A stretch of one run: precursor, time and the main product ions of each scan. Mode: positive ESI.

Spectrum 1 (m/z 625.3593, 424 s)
150.0913:22 166.0855:18 180.1013:44 182.1171:67 192.1012:11 208.0973:16 210.1131:16 275.1752:20 291.1689:83 305.1861:11 307.2015:45 333.1796:22 336.1721:16 501.2485:100 502.2538:25 540.0074:14 622.0280:100 623.0285:43

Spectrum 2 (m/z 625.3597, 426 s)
150.0919:20 180.1022:42 182.1167:42 208.0972:11 210.1119:14 275.1750:22 291.1696:61 292.1743:15 293.1844:12 307.2008:30 308.2040:12 333.1797:16 336.1696:20 501.2490:100 502.2518:35 540.0038:18 622.0286:98 623.0336:40

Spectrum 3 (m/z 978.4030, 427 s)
180.1015:33 181.1023:10 293.1858:22 294.1853:10 305.1840:10 306.1874:11 420.1017:7 521.1472:15 522.1573:7 547.1307:7 595.3430:8 660.2458:27 661.2468:12 662.2490:15 835.3050:7 853.3167:12 976.3818:12 978.4051:100

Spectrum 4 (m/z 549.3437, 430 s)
120.0797:4 126.0930:5 132.0836:5 134.0958:13 150.0902:5 168.1012:5 180.1024:100 181.1059:12 243.1500:4 257.1646:41 258.1679:10 298.1634:6 299.1731:4 303.1701:6 305.1828:6 422.2462:6 547.3572:8 549.3414:6

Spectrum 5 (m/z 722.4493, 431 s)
138.0936:5 166.0862:6 168.1014:10 180.1017:97 181.1052:11 287.1746:8 288.1600:5 293.1848:19 301.1539:5 305.1856:57 306.1851:12 416.1979:12 430.2713:100 431.2745:26 541.2814:13 599.2822:6 601.3018:10 666.3646:8

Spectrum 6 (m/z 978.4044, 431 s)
155.0685:10 180.1013:41 181.1055:9 207.0727:10 275.1799:12 293.1863:16 303.1665:19 359.2374:10 503.1371:9 505.2772:11 521.1500:16 595.3481:9 642.2416:10 660.2443:33 661.2483:24 663.2374:11 664.3138:11 978.4044:100

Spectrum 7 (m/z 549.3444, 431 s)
124.0755:5 126.0898:3 134.0961:11 168.1003:4 180.1021:100 181.1041:14 243.1469:3 245.1659:3 257.1644:37 258.1696:6 297.1614:5 298.1650:4 299.1786:5 303.1700:12 305.1888:3 422.2430:6 423.2477:3 547.3604:6

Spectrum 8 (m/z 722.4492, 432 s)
126.0921:7 166.0863:9 168.1006:16 180.1022:100 181.1046:16 275.1735:6 287.1761:9 293.1863:10 303.1698:9 305.1865:63 306.1923:10 416.1975:12 430.2703:77 431.2748:26 432.2735:7 541.2780:13 601.3025:11 666.3660:9

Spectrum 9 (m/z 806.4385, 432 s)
126.0926:5 166.0868:5 168.1018:5 180.1019:100 181.1064:8 210.1126:5 222.0765:8 293.1859:6 294.1898:4 303.1704:4 305.1880:13 389.1685:7 389.2068:6 390.2080:4 514.2887:16 515.2883:9 760.4391:3 806.4319:3

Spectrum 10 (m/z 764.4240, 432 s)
107.0721:3 166.0834:4 168.1030:8 180.0661:21 180.1021:100 181.1052:14 194.1199:4 287.1401:3 293.1848:7 305.1850:18 306.1878:9 315.1585:4 329.1505:3 343.1693:4 345.1476:4 346.1588:4 762.2896:5 762.4133:4

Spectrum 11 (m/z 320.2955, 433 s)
65.9168:4 95.0539:4 105.0714:5 117.0370:4 123.0421:14 124.0460:4 134.0984:5 143.0849:5 162.0572:4 165.0919:5 167.0394:3 177.0553:4 181.1138:4 194.1164:17 203.0622:5 245.1481:4 305.0940:4 320.2951:100

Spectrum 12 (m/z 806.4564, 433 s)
126.0913:5 180.1020:100 181.1040:15 210.1116:6 222.0747:6 293.1894:5 303.1717:5 305.1866:14 388.2006:5 389.2067:8 470.2643:5 512.2800:6 514.2909:39 515.3017:15 516.2957:8 660.2489:6 803.2905:6 804.2856:5

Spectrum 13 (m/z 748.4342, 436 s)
151.0872:3 152.0748:5 163.0856:4 168.1021:4 180.1020:100 181.1052:10 293.1867:3 303.1702:5 305.1868:15 306.1914:5 331.1663:36 332.1693:8 333.1765:3 455.2675:12 456.2507:63 457.2531:22 458.2533:4 745.4360:4

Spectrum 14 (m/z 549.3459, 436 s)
126.0918:2 132.0807:4 134.0966:20 135.1004:2 180.1028:100 181.1058:12 255.1499:4 257.1657:40 258.1688:7 299.1758:2 305.1860:4 424.2605:3

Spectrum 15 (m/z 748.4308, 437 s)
126.0913:5 152.0684:5 166.0841:3 168.1003:4 180.1024:100 181.1051:14 293.1891:4 303.1683:4 305.1870:15 306.1900:4 319.2051:3 331.1667:40 332.1709:10 333.1730:3 455.2643:8 456.2507:74 457.2562:30 458.2569:6

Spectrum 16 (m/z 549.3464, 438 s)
132.0816:3 134.0971:18 135.1001:2 150.0914:2 180.1031:100 181.1055:11 257.1660:39 258.1688:6 305.1870:3 424.2607:2

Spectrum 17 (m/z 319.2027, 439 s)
120.0780:38 124.1126:34 134.0964:40 135.1197:64 149.0522:34 166.0841:40 172.9744:42 175.1484:41 176.1416:57 180.1014:100 188.0467:39 194.1177:85 204.0295:41 222.0422:75 227.1241:34 257.1115:34 300.3253:37 309.6771:35

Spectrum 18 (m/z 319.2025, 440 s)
76.9270:18 95.0914:18 124.0755:17 126.0891:26 135.1174:22 159.0783:21 165.0060:20 166.0862:22 167.1167:18 180.1011:100 194.1161:42 206.0513:35 211.0884:18 218.1028:20 222.0448:44 235.1267:23 240.0556:29 317.2159:25

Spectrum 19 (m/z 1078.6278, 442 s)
180.1010:17 293.1845:13 305.1880:9 313.1511:7 325.1559:8 595.3522:13 617.3315:26 618.3333:9 633.2960:15 661.3600:6 774.4516:21 775.4500:6 786.4515:17 787.4553:10 788.4587:7 953.5413:13 954.5406:7 1078.6278:100

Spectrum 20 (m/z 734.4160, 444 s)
126.0917:4 150.0566:5 168.1037:5 180.1026:100 181.1061:16 293.1896:5 303.1729:5 305.1877:13 306.1928:4 315.1346:6 317.1515:49 317.2011:4 318.1530:12 441.1896:4 442.2358:56 443.2389:20 444.2386:4 593.3344:4

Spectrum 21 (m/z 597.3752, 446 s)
120.0817:2 126.0925:11 138.0923:4 180.1072:100 181.1071:74 182.1088:5 303.1729:6 305.1898:30 306.1915:7

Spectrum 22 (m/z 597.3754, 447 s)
120.0818:2 126.0925:10 138.0927:4 180.1071:100 181.1072:64 182.1089:4 303.1725:4 305.1896:31 306.1918:8

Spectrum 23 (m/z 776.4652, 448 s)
180.1032:100 181.1064:10 303.1725:4 305.1880:10 306.1918:4 359.1999:18 360.2017:6 484.2852:80 485.2874:24 486.2871:4

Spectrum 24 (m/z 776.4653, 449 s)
180.1034:100 181.1064:11 303.1734:6 305.1876:10 306.1894:3 359.1988:25 360.2018:5 484.2848:85 485.2870:26 486.2889:4

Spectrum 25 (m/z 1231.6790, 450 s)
180.1039:7 305.1903:5 331.1360:8 349.1436:9 367.1581:10 385.1457:7 456.2188:16 457.2260:4 508.2248:4 510.2319:47 511.2354:19 633.2975:9 635.3165:100 636.3181:41 637.3206:10 939.5023:4 1229.6604:4 1231.6787:53

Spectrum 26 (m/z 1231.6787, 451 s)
180.1032:7 315.1728:6 331.1364:7 349.1448:18 367.1542:11 456.2215:16 457.2253:8 466.2463:5 484.2823:7 510.2305:60 511.2333:14 512.2348:5 633.3057:12 635.3168:100 636.3194:36 637.3181:10 1229.6581:7 1231.6770:51

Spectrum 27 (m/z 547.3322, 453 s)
108.0839:3 126.0901:6 127.0960:3 147.1153:5 168.1027:6 180.1030:100 181.1060:14 191.1082:3 193.1228:3 240.1274:6 243.1508:12 244.1538:6 253.1386:3 255.1505:52 256.1530:10 257.1645:9 305.1879:4 545.3457:9

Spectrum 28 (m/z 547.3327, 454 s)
121.1016:4 134.0951:6 163.1107:4 168.1017:11 175.1158:4 180.1027:100 181.1063:6 191.1452:11 222.0610:4 235.1374:5 243.1512:5 255.1511:42 256.1542:5 257.1644:11 290.1742:4 299.1393:4 307.1649:4 545.3466:13

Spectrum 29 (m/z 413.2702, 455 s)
119.0870:23 133.1058:16 134.1140:12 136.1157:15 145.1048:14 147.1204:15 149.1344:18 161.1336:19 173.1349:18 180.1040:16 211.1433:13 253.1933:15 255.2147:13 258.1429:12 261.1891:14 357.2798:14 411.2719:14 413.2707:100

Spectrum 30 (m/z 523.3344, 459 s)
108.0818:30 124.0755:8 126.0919:5 131.0858:5 145.1000:4 147.1204:5 149.1331:5 165.0885:5 173.1339:6 180.1033:100 181.1061:19 182.1086:5 228.1020:4 231.1499:25 232.1569:7 305.1873:5 398.2510:6 521.3457:10

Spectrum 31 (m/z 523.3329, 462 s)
107.0867:5 108.0818:23 121.1002:5 124.0753:6 126.0914:6 153.1277:4 161.1319:6 180.1031:100 181.1085:15 219.1384:8 231.1514:24 232.1534:5 303.1756:4 305.1884:7 400.2292:5 503.3381:5 520.3358:7 521.3388:6

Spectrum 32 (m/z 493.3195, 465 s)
107.0847:21 109.0999:18 121.1010:17 135.1202:24 147.1186:21 149.0994:21 157.1022:17 159.1215:17 161.1318:16 165.0909:19 225.1431:16 236.1436:16 253.1443:26 263.1655:19 287.2057:18 459.3108:16 491.2987:34 493.3175:100

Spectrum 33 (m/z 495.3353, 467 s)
119.0863:52 121.1018:59 135.0816:50 145.1041:50 147.0845:46 149.0966:59 149.1359:41 159.1181:69 165.0944:61 168.1014:41 180.1043:51 183.1185:43 187.1519:74 201.1283:59 201.1629:44 247.1725:52 263.1659:42 493.3201:100

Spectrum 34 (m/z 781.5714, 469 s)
145.1025:2 215.1822:3 245.1562:3 309.2616:53 310.2645:13 319.2458:3 327.2713:2 337.2567:17 338.2590:4 355.2679:80 356.2708:20 357.2744:3 373.2788:100 374.2819:24 375.2841:3 391.2894:42 392.2921:10

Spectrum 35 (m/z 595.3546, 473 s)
126.0914:7 168.1028:12 180.1033:100 293.1880:7 301.1553:6 303.1724:7 305.1871:9 344.1747:6 345.1847:28 385.1789:9 387.1954:11 413.2716:9 464.2276:8 470.2689:43 471.2716:11 472.2483:22 593.3450:7 595.3530:31

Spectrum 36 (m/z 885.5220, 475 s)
166.0862:8 180.1037:100 181.1060:14 293.1901:13 303.1733:55 304.1758:11 305.1885:56 428.2603:9 430.2733:70 431.2778:18 468.2535:10 470.2682:85 471.2733:16 493.3194:17 593.3364:20 594.3384:9 595.3553:92 596.3581:24

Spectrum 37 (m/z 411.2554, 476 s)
107.0862:2 121.1016:2 135.0860:2 143.0854:2 145.1011:3 163.1493:2 189.1644:2 195.1446:2 199.1474:3 201.1660:2 203.1431:2 253.2013:2 309.2555:2 310.2626:2 355.2702:2 409.2107:2 409.2623:2 411.2556:100

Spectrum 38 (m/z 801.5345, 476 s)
411.2553:100 412.2579:25 413.2700:37 414.2728:10

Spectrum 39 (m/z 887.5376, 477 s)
168.1024:7 180.1037:88 181.1061:12 291.1685:10 293.1883:16 303.1731:56 305.1888:50 306.1909:12 430.2744:100 431.2780:25 468.2521:7 470.2694:74 471.2724:23 501.3248:9 593.3376:12 595.3546:71 596.3587:31 597.3632:7

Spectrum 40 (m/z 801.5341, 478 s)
180.1051:3 373.2770:2 391.2882:3 411.2546:100 411.3206:3 412.2573:34 413.2694:66 414.2735:17 415.2719:2

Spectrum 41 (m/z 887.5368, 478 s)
166.0870:6 180.1031:75 181.1063:9 291.1721:7 293.1887:8 303.1724:49 304.1737:8 305.1888:47 306.1905:9 430.2734:100 431.2778:24 470.2692:70 471.2707:18 583.3511:5 593.3387:6 595.3543:66 596.3577:25 597.3600:6

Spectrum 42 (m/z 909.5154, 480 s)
180.1038:25 437.1949:23 452.2556:100 453.2543:20 492.1285:13 492.2540:14 515.3309:12 516.3343:11 517.3112:45 519.3334:89 520.3366:21 521.3490:44 522.3479:12 605.3354:20 617.2172:20 617.3344:62 618.3416:33 909.5128:30

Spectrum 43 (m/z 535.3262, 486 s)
108.0821:16 149.0982:15 168.1028:39 180.1044:29 189.1647:17 199.1459:16 222.0605:20 229.1245:20 235.1671:15 241.1431:15 277.1419:24 281.1794:16 282.1800:15 385.2513:16 519.2767:17 533.3076:38 533.3688:22 535.3280:100

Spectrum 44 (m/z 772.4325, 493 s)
126.0887:3 134.0629:3 168.1014:3 180.1029:24 181.1048:5 293.1907:4 301.1555:100 302.1590:11 303.1659:6 337.2362:5 339.2542:6 359.1983:5 480.2503:57 481.2545:20 482.2155:4 482.2523:6 484.2831:27 485.2840:12

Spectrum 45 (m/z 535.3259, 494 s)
109.1029:21 135.1201:18 145.1030:27 149.0988:19 168.1056:25 180.1028:48 211.1554:24 222.0592:28 241.1562:22 249.1112:23 259.1346:19 282.1762:19 302.2272:19 303.2129:18 532.3381:25 533.3148:41 533.3714:33 535.3240:100

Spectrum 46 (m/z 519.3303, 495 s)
131.0857:3 147.1174:3 173.1337:4 177.1649:3 180.1036:14 201.1386:6 229.1339:100 230.1376:11 252.2692:4 253.1416:3 261.1441:3 263.1619:4 264.2685:6 467.2697:3 501.3200:3 517.3165:10 517.3885:6 519.3306:31

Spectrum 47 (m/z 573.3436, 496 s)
108.0804:17 126.0914:19 146.0577:22 168.1017:76 180.1033:64 181.1070:18 202.0851:100 281.1663:16 282.1783:19 293.1844:30 315.1700:90 316.1714:34 323.1772:22 327.1683:39 432.2233:19 557.3099:19 571.3256:26 573.3477:62

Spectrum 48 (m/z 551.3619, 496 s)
119.0851:4 121.0981:5 124.0777:5 126.0900:5 134.0976:9 136.1123:55 137.1157:8 161.1311:4 180.1034:100 181.1048:23 259.1825:37 260.1860:7 300.1799:4 301.1926:5 315.1702:5 426.2749:13 427.2798:5 549.3766:5

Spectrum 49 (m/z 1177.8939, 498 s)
339.2704:8 357.2835:100 358.2851:39 359.2869:5 375.2924:27 376.2948:6 393.3023:3 767.5873:3 785.5992:20 786.6006:10 787.6027:2

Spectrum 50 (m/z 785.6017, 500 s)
135.1177:3 189.1646:3 195.1387:5 215.1801:6 221.1546:4 229.1965:3 243.2114:5 247.1703:4 261.1857:3 275.2013:3 321.2592:5 339.2705:17 340.2734:4 357.2840:100 357.9002:3 358.2850:59 359.2869:7 375.2915:6

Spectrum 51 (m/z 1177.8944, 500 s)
339.2701:13 340.2734:3 357.2837:100 357.9003:3 358.2853:56 359.2869:6 375.2921:39 376.2949:8 393.3020:4 767.5861:4 768.5884:2 785.5992:22 786.6008:11 787.6028:3

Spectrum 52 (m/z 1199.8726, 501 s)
413.2686:6 415.2844:100 416.2869:25 417.2906:3 433.2942:10 434.2961:3 807.5769:12 808.5806:6

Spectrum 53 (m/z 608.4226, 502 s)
201.1631:9 247.1717:8 301.1526:8 339.2702:8 357.2807:100 358.2821:28 402.2641:7 410.7617:8 411.2656:13 413.2391:8 429.2303:18 431.2480:23 447.2438:32 448.2479:15 449.2579:39 450.2630:7 465.2581:9 467.2675:12

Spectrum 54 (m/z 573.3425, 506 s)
146.0574:19 148.0723:22 168.1036:16 180.1025:31 181.0700:12 202.0844:100 203.0907:11 281.1631:17 305.1567:11 314.1541:10 315.1677:86 316.1751:24 327.1695:27 327.2050:11 328.1692:14 448.2509:10 571.3585:18 573.3376:43

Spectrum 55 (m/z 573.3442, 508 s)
146.0575:20 148.0724:46 168.1038:20 180.1017:27 202.0844:100 203.0928:20 252.1281:15 261.2261:16 269.2096:19 281.1681:19 284.1686:16 315.1693:94 316.1693:19 317.1717:18 327.1696:51 328.1798:16 357.2800:17 571.3641:21

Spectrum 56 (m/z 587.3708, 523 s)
126.0928:20 145.1030:21 155.0813:19 156.0731:20 161.0967:22 166.0883:20 168.1000:31 175.1484:20 180.1014:24 257.1231:17 275.1996:18 277.2130:19 343.2661:18 365.2703:33 366.2755:17 507.3087:19 583.2357:17 587.3699:100

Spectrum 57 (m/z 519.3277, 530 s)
95.0845:28 121.1028:26 133.0659:26 135.1159:27 159.1191:23 168.1014:27 179.1072:26 180.1045:34 184.0694:27 197.1892:25 215.1427:24 263.1577:40 265.1203:25 297.1651:50 501.3193:33 517.3177:65 517.3791:27 519.3265:100

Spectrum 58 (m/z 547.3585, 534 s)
135.1138:20 165.0919:20 180.0996:31 197.1288:19 205.1287:18 243.0872:22 263.1594:25 281.1687:19 289.1762:20 356.1400:20 376.1487:25 430.1696:20 512.2426:52 529.3563:28 530.2534:43 545.2854:20 545.3412:79 547.3606:100

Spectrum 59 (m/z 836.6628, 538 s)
142.0542:8 180.1002:28 185.0755:12 229.1584:9 277.2273:12 293.1890:11 341.2461:12 371.2957:9 429.2401:8 451.7125:8 453.7087:8 504.3111:19 505.3103:9 507.3007:12 526.2444:9 582.8479:17 591.3126:10 836.6589:100

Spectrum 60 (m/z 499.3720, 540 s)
101.0601:24 105.0697:12 119.0825:11 131.0869:17 135.1167:18 173.1294:19 189.1240:11 194.1263:11 211.1475:13 217.1933:12 223.1673:11 280.2173:11 333.2802:11 345.2740:12 357.2760:11 415.3149:18 497.3250:21 499.3725:100

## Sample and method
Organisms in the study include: Homo sapiens, Rattus norvegicus
Acquired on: maXis
Preparation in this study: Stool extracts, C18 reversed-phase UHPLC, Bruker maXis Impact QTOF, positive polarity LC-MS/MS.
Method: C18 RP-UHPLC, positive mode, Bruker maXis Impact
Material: stool
Dataset: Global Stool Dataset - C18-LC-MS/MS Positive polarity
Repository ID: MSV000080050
